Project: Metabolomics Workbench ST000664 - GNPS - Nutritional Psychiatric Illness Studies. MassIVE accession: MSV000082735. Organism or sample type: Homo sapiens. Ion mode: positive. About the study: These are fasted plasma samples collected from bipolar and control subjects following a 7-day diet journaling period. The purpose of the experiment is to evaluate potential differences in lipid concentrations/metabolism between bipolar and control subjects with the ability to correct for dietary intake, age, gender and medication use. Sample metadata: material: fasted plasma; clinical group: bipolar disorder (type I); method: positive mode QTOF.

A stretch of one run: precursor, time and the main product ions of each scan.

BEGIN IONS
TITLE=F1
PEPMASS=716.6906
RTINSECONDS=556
716.6871 999
640.6237 51
360.3503 23
59.0632 470
END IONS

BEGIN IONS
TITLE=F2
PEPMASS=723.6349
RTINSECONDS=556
723.6287 999
721.2949 8
706.5956 16
706.5082 61
705.5961 12
688.6138 20
664.6177 16
663.5231 90
663.4492 16
608.5687 34
578.5126 24
564.5117 64
564.4951 45
563.5052 18
563.4943 29
550.4876 22
529.2451 11
522.4659 28
521.4542 31
464.3795 35
452.3828 23
450.3807 13
450.3582 24
449.3579 36
438.3601 11
429.3715 10
424.3469 24
423.3461 41
379.2395 12
370.3576 28
368.3315 9
341.2386 25
335.2239 11
335.2014 11
323.2248 65
59.0633 114
END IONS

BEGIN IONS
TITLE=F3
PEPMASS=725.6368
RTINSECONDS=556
725.6342 999
723.3147 21
708.6417 32
708.4952 7
665.5593 14
483.2776 9
479.4303 12
313.2779 9
195.0428 7
100.1140 31
59.0634 235
END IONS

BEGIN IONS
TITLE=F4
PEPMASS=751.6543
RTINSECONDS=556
751.6487 999
749.2379 12
691.5524 116
691.5056 6
635.5325 14
552.5193 8
552.4941 12
545.4777 23
545.4498 18
523.4709 8
501.3960 22
495.3341 7
369.2634 16
351.2590 40
341.2295 6
323.2240 43
59.0627 199
END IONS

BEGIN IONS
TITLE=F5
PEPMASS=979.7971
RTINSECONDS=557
979.8004 999
944.8072 62
921.7080 19
859.5582 9
857.5167 7
785.6052 127
785.5652 43
237.0826 15
184.0750 10
59.0636 26
END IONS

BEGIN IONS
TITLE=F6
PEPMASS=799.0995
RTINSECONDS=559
799.0967 169
780.7282 19
780.7020 25
763.6775 11
605.0731 314
587.0554 53
575.5042 21
527.4014 18
502.4951 12
411.0451 999
393.0292 22
217.0173 536
184.0749 10
END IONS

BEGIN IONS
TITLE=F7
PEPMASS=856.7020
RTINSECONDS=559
856.7084 999
853.9531 7
839.6704 87
821.6667 16
791.5403 21
773.5388 15
761.4985 28
627.5291 10
625.5163 104
613.4890 5
600.5060 21
599.4988 23
597.4860 57
585.4541 11
575.5004 30
573.4806 53
571.4698 19
569.4594 9
561.4526 7
559.4355 9
557.4155 5
549.4828 30
547.4699 200
545.4546 77
535.4255 10
533.4085 5
521.4532 34
521.2512 6
519.4345 5
339.2900 14
337.2670 11
313.2726 7
311.2589 5
196.0373 5
195.0385 12
184.0729 63
END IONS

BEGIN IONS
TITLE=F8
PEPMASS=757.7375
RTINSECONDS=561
757.7418 999
715.5933 11
698.5989 9
698.4721 9
697.5897 220
697.5432 9
696.5886 29
675.5861 344
398.2915 10
397.2982 21
397.2824 6
356.2581 23
355.2713 6
355.2530 23
338.2449 91
337.2419 106
329.2408 6
185.0753 10
184.0720 27
100.1133 324
83.0873 19
55.0570 7
END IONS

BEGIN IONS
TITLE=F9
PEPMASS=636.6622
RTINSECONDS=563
636.6603 999
618.6520 312
368.3880 93
286.3091 37
268.2999 228
END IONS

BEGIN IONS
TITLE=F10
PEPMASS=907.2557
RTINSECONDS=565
907.2537 999
890.6623 18
890.2300 9
889.7210 9
889.6941 13
872.6628 10
871.7495 9
633.4953 12
624.5157 12
623.5045 14
597.4914 7
596.4750 16
595.4656 19
561.4427 12
503.1026 12
430.0881 90
429.0887 99
416.0439 7
415.0332 10
401.9774 9
359.0310 7
356.0705 48
355.0726 76
342.0143 14
341.0184 35
313.2761 9
296.1065 12
295.1001 10
282.0517 11
281.0514 28
266.9988 9
225.0436 6
222.0822 9
221.0843 29
184.0758 22
59.0640 25
END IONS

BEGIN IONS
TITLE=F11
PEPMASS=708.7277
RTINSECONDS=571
708.7316 999
706.4473 13
690.6612 74
673.6448 24
673.5965 303
673.5478 37
648.5834 12
593.5458 11
593.5131 63
435.4201 30
411.3735 77
411.3584 29
411.3069 48
371.3797 9
370.3621 95
369.3495 461
367.3369 36
367.3207 18
341.3021 13
313.2744 46
305.2504 25
189.1583 6
175.1455 6
135.1100 22
121.1051 16
59.0628 123
END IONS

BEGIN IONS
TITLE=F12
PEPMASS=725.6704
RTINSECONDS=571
707.6970 54
666.5099 78
666.4935 52
666.4659 122
566.5352 145
566.5135 88
565.5062 80
552.5061 79
552.4713 48
542.4885 204
538.4952 94
537.4824 78
524.4756 999
523.4745 417
496.4420 75
480.4140 436
479.4051 81
452.3772 581
451.3772 215
438.3700 42
424.3418 42
100.1194 81
59.0631 476
END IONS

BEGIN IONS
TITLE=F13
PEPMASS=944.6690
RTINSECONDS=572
927.6664 257
927.6326 34
909.8025 93
909.7691 95
909.6920 68
909.6685 27
909.6345 27
884.5681 54
882.5585 54
799.6550 38
782.6354 51
782.5446 25
647.5182 46
645.5373 46
627.5468 125
625.4552 269
601.5393 33
601.5109 28
597.4465 100
569.3303 999
553.3077 125
553.2823 132
487.2089 40
483.3837 269
471.2189 83
427.2555 56
403.1577 41
401.2849 36
389.1533 36
359.3176 535
341.3115 160
341.2948 85
307.0840 32
307.0624 32
195.0355 51
117.0366 29
END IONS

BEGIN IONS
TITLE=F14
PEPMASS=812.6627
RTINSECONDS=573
812.6631 999
795.6290 104
777.6438 10
671.5031 7
648.5637 10
645.4797 10
629.5381 11
627.5304 19
623.5100 7
601.5093 11
589.5160 111
575.4981 30
573.4837 32
549.4844 56
547.4679 12
545.4522 32
541.4070 7
539.4037 19
527.4168 11
525.3840 25
515.4047 21
513.3906 15
491.4106 12
467.4112 44
465.3722 8
313.2710 8
311.2603 7
237.1126 10
229.1568 9
223.0908 7
197.0806 60
184.0736 109
163.1497 8
161.1321 14
135.1158 7
123.1163 7
END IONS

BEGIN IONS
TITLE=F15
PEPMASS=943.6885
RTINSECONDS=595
926.7216 439
672.5011 49
670.4880 247
669.4810 95
648.5104 39
624.5048 865
623.5015 463
622.4887 247
621.4854 163
598.4899 999
597.4838 591
573.4847 45
314.2771 70
313.2744 161
311.2450 92
285.2207 46
267.2106 45
201.1639 53
195.0370 150
END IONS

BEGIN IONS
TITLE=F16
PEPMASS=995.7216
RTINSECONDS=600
978.7619 191
900.7081 21
698.5215 41
696.5021 79
695.5037 28
674.5221 54
673.5149 29
650.5186 915
649.5175 467
648.5060 143
647.5005 83
339.2900 25
311.2403 29
293.2273 24
195.0371 999
116.9688 52
END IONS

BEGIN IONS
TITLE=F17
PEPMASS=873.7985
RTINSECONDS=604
870.9533 57
856.7372 999
855.7276 33
838.7252 150
628.5279 19
604.5271 36
603.5256 48
602.5145 403
601.5100 440
600.5003 633
599.4946 521
598.4911 242
597.4890 57
578.5125 476
577.5097 621
576.5005 949
575.4959 893
574.4891 579
573.4818 292
572.4733 107
571.4697 25
549.4779 24
339.2820 20
338.2781 19
264.2420 29
263.2347 40
262.2262 45
261.2223 36
59.0634 47
END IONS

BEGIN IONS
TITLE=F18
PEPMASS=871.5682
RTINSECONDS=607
868.9460 69
854.7276 949
853.7233 59
836.7158 179
626.5197 62
602.5198 78
601.5168 37
600.5045 470
599.5016 247
598.4892 914
597.4858 570
578.5203 206
577.5170 113
576.5039 999
575.5008 733
574.4885 874
573.4862 618
572.4745 301
571.4703 176
550.4901 195
549.4868 126
548.4745 35
524.4648 43
523.4621 33
339.2884 31
338.2767 38
337.2747 61
317.2488 28
314.2774 45
313.2744 81
263.2381 44
262.2255 53
261.2219 118
244.2150 26
243.2116 59
163.1494 27
END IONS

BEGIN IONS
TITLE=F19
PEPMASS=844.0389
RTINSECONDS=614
827.7264 123
827.7087 448
826.7325 185
826.6717 185
785.6297 60
599.5090 471
598.4753 209
577.5236 529
577.5047 327
575.5001 154
573.4880 999
572.4823 102
571.5068 51
571.4832 307
571.4579 77
549.4858 351
549.4540 50
547.4824 350
547.4576 50
545.4661 475
545.4468 125
523.4665 723
509.4542 241
287.2302 145
184.0767 261
END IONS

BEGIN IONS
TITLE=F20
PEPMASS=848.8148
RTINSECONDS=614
846.0305 50
831.7325 334
813.7208 79
605.5369 28
604.5383 17
603.5250 381
602.5215 278
601.5173 74
579.5240 67
578.5181 57
577.5085 799
576.5055 713
575.4942 999
574.4905 820
573.4872 263
553.5093 105
552.5061 107
551.4932 848
550.4902 834
549.4821 645
548.4750 399
547.4702 138
525.4792 12
524.4739 11
314.2773 22
313.2737 25
312.2628 14
311.2594 13
265.2492 17
264.2413 31
263.2380 38
245.2289 11
240.2415 12
239.2369 16
238.2259 14
237.2221 19
END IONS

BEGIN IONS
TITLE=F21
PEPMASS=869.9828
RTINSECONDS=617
853.7020 224
852.7703 160
852.7343 96
852.6941 288
834.6674 95
811.6442 94
811.5959 94
811.5839 156
624.4927 398
603.5681 81
603.5138 216
599.5060 487
598.4879 408
597.4877 985
596.4704 201
595.4536 294
577.4968 105
576.5093 237
575.4958 158
573.4884 210
572.4753 262
571.4944 157
571.4644 154
563.4807 381
551.5044 743
551.4837 99
550.4779 241
549.4852 999
548.4694 167
535.4712 497
524.4789 321
523.4660 360
509.4562 111
339.2836 81
313.2752 277
161.1332 104
END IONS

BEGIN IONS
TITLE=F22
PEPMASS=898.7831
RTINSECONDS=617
898.7768 769
895.8904 66
881.7518 837
863.7437 148
627.5314 101
625.5142 232
624.5023 39
617.5108 21
615.5118 15
603.5294 508
601.5135 999
599.4985 962
597.5816 19
597.4836 15
579.5228 25
578.5193 26
577.5095 45
576.5045 27
575.5009 233
573.4852 38
553.5074 57
552.5047 68
551.4968 36
543.4744 17
525.4642 28
339.2894 72
337.2736 46
319.2630 21
317.2476 20
289.2530 21
265.2529 48
263.2372 74
261.2217 58
245.2263 26
243.2105 15
135.1178 15
END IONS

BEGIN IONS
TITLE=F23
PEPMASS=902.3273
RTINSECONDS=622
902.3210 999
885.7737 82
884.7620 121
866.7689 18
630.5383 21
629.5279 24
628.5262 82
627.5192 78
626.5253 28
626.5087 19
614.8942 20
613.8885 313
612.8845 20
606.5520 17
606.5306 16
605.5292 55
604.5452 31
604.5213 76
603.5233 109
602.5159 143
601.5123 137
600.5035 66
598.8649 46
597.8619 693
596.8619 39
596.8427 16
580.5264 101
579.5253 187
578.5150 134
577.5131 60
576.5052 23
554.5038 16
552.4999 18
340.3010 20
339.2872 18
59.0634 28
END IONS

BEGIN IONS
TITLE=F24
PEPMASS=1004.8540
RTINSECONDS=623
1004.8605 999
987.8184 13
987.7763 10
987.6942 7
969.8870 13
946.6741 5
945.7354 10
945.6964 10
944.7053 22
944.6702 5
931.7189 26
854.7271 27
853.7251 24
848.7589 5
822.7440 24
810.6747 15
810.5947 106
650.5407 8
649.5044 8
605.5469 8
603.5474 10
578.5242 16
577.5138 18
550.5162 7
549.4745 7
367.1884 10
341.3113 8
199.1784 6
195.0347 28
184.0748 15
174.1159 11
173.0783 11
122.0842 33
100.1138 56
83.0922 9
END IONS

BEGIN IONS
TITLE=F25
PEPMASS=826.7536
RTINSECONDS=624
826.7629 999
824.0743 6
809.7476 7
581.5295 78
580.5243 118
579.5258 61
578.5234 20
578.4968 6
555.5099 33
554.5120 65
553.5005 193
552.4968 231
551.4918 178
550.4885 60
549.4811 6
527.4822 82
526.4808 125
525.4736 106
524.4781 38
369.3485 34
267.2563 5
241.2435 10
211.2124 7
184.0723 6
END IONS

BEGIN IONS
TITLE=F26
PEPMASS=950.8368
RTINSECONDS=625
947.7507 46
933.7849 906
915.7807 80
679.5663 57
677.5495 355
653.5471 534
651.5323 999
650.5167 56
649.5134 79
648.5031 28
629.5454 69
628.5356 33
627.5309 56
625.5129 37
605.5373 262
604.5338 238
603.5330 636
601.5161 357
577.5142 51
575.5023 371
341.2852 44
339.2901 75
315.2693 32
313.2535 77
END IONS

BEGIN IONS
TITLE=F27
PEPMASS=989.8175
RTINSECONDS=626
989.8276 999
954.8866 8
930.8226 10
930.7838 16
930.7137 152
929.7089 651
907.7616 12
904.7527 8
904.7282 43
895.7309 8
869.6699 26
827.7061 19
701.5365 8
601.5313 18
601.5054 10
577.5169 32
575.5054 45
549.4771 16
195.0380 7
59.0635 49
END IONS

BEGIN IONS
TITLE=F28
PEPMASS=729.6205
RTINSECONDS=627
729.6210 999
664.4180 19
184.0791 74
184.0726 10
59.0640 324
END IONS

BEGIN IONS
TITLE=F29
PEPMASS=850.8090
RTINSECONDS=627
848.0394 28
833.7446 77
815.7346 14
605.5383 111
604.5351 79
603.5327 17
579.5232 413
578.5198 370
577.5079 999
576.5048 849
575.5013 276
553.5076 377
552.5049 370
551.4941 629
550.4895 535
549.4852 190
548.4777 11
314.2777 16
313.2741 15
265.2508 13
264.2396 12
263.2373 13
240.2410 11
239.2361 18
END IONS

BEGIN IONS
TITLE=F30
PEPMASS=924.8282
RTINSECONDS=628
921.8206 42
907.7693 538
889.7570 48
653.5475 12
651.5311 404
627.5316 220
625.5158 606
623.5001 227
605.5455 142
603.5312 999
601.5138 58
577.5163 627
575.4993 71
551.4982 44
369.2778 10
341.3033 53
339.2891 106
337.2730 38
313.2574 88
295.2414 24
287.2373 103
285.2217 15
269.2262 68
265.2526 26
203.1801 63
201.1638 21
189.1640 12
187.1490 11
185.1330 11
175.1479 10
171.1176 10
133.1019 11
131.0865 11
END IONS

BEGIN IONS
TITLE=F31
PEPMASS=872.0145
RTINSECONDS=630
855.7567 60
854.7247 262
617.5490 51
603.5340 658
601.5214 84
600.6091 60
600.5184 69
600.4934 68
599.5074 496
598.5770 60
598.4885 232
597.4849 40
591.5247 296
589.5184 807
577.5178 863
576.4974 353
575.5027 740
574.5923 214
574.4903 208
573.4819 263
572.5659 167
572.4813 44
571.4539 39
565.5240 227
565.4930 53
563.5024 999
552.4987 77
551.5071 152
550.4845 184
549.4930 266
313.2711 94
265.2563 60
263.2349 93
261.2217 63
252.2662 42
239.2293 38
END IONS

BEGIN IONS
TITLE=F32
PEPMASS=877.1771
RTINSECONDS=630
873.9660 28
860.7655 12
859.7615 241
841.7514 41
605.5391 112
604.5340 125
603.5240 980
602.5203 830
601.5175 239
580.5293 35
579.5235 803
578.5198 753
577.5094 999
576.5052 823
575.5010 288
574.4896 16
553.5093 12
552.5053 13
340.2931 17
339.2883 18
314.2761 19
313.2727 18
266.2564 18
265.2501 31
264.2403 32
263.2371 33
245.2280 11
240.2406 10
239.2359 13
END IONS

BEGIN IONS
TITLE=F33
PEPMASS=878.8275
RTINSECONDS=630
861.7636 277
843.7535 37
607.5474 60
606.5449 70
605.5293 593
604.5266 783
603.5234 599
602.5235 229
601.5168 47
581.5286 399
580.5266 661
579.5212 999
578.5138 917
577.5098 634
576.5043 303
575.4996 76
265.2471 24
264.2399 22
263.2372 23
59.0632 50
END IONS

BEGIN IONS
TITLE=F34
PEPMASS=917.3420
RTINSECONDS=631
917.3411 973
914.3885 12
614.8917 79
613.8901 669
612.8828 999
611.8771 123
610.8807 11
59.0635 14
END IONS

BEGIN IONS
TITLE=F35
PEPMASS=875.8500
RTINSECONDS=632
872.9709 76
858.7574 430
840.7487 82
604.5339 259
603.5344 119
602.5185 999
601.5152 708
600.5886 19
580.5340 45
579.5324 28
578.5175 830
577.5145 651
576.5026 858
575.4995 701
574.6626 15
574.4889 61
573.4859 31
552.5054 58
551.5013 29
550.4838 13
340.2926 25
339.2890 42
337.2721 15
319.2620 14
314.2765 29
313.2740 51
266.2558 21
265.2531 41
264.2410 39
263.2375 80
247.2414 13
246.2299 13
245.2263 26
240.2407 13
239.2373 27
135.1171 11
END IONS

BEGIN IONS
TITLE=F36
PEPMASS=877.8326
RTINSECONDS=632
874.9664 41
860.7650 265
842.7562 41
606.5424 75
605.5403 80
604.5280 808
603.5236 851
602.5206 443
601.5134 117
582.5396 13
581.5374 18
580.5273 585
579.5235 732
578.5154 999
577.5092 914
576.5056 479
575.4979 153
574.4910 16
553.5085 21
552.5023 17
340.2908 18
339.2873 14
314.2758 21
313.2723 16
266.2543 15
265.2485 23
264.2401 27
263.2363 24
59.0634 27
END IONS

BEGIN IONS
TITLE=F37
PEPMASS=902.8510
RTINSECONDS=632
899.8920 43
885.7771 534
884.7728 17
867.7675 95
631.5563 20
629.5404 293
628.5364 218
627.5301 60
607.5538 69
606.5516 65
605.5388 649
604.5355 580
603.5242 999
602.5198 858
601.5141 437
600.5052 163
599.4975 49
579.5239 182
578.5206 198
577.5144 117
576.5026 54
575.4996 22
553.5061 28
552.5007 28
551.5023 12
341.2978 15
340.2920 29
339.2885 27
290.2565 19
289.2527 19
266.2552 16
265.2516 24
264.2380 23
263.2369 22
END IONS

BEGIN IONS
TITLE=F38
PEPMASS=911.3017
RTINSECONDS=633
911.3015 999
905.7756 9
905.7526 43
893.7168 5
829.7170 13
654.5525 8
628.5305 6
625.5044 9
613.8954 25
612.8815 51
611.8809 81
610.8710 124
609.8638 150
608.8568 187
607.8520 214
606.8454 177
605.8409 25
590.4990 7
578.5234 6
577.5285 5
END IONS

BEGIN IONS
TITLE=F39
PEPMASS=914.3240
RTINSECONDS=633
914.3246 999
897.7881 27
896.8686 8
896.7770 8
895.8630 26
633.6389 10
632.6285 9
629.5458 11
627.5281 14
626.5204 11
617.5478 49
615.5332 60
614.8862 8
614.5218 10
613.8891 56
612.8837 148
611.8736 284
610.8710 369
609.8646 306
608.8581 31
603.5316 8
601.5170 41
593.5387 10
592.5369 34
591.5355 27
589.5194 12
END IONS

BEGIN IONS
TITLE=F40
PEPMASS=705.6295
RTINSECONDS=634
705.6266 999
369.3535 581
327.3086 36
287.2802 34
273.2771 16
273.2596 8
261.2557 24
259.2465 40
259.2328 8
247.2405 71
243.2085 31
233.2304 65
229.1938 72
221.2385 7
205.2024 21
203.1841 14
189.1634 27
184.0740 43
175.1476 7
161.1369 38
147.1207 6
135.1175 29
59.0633 351
END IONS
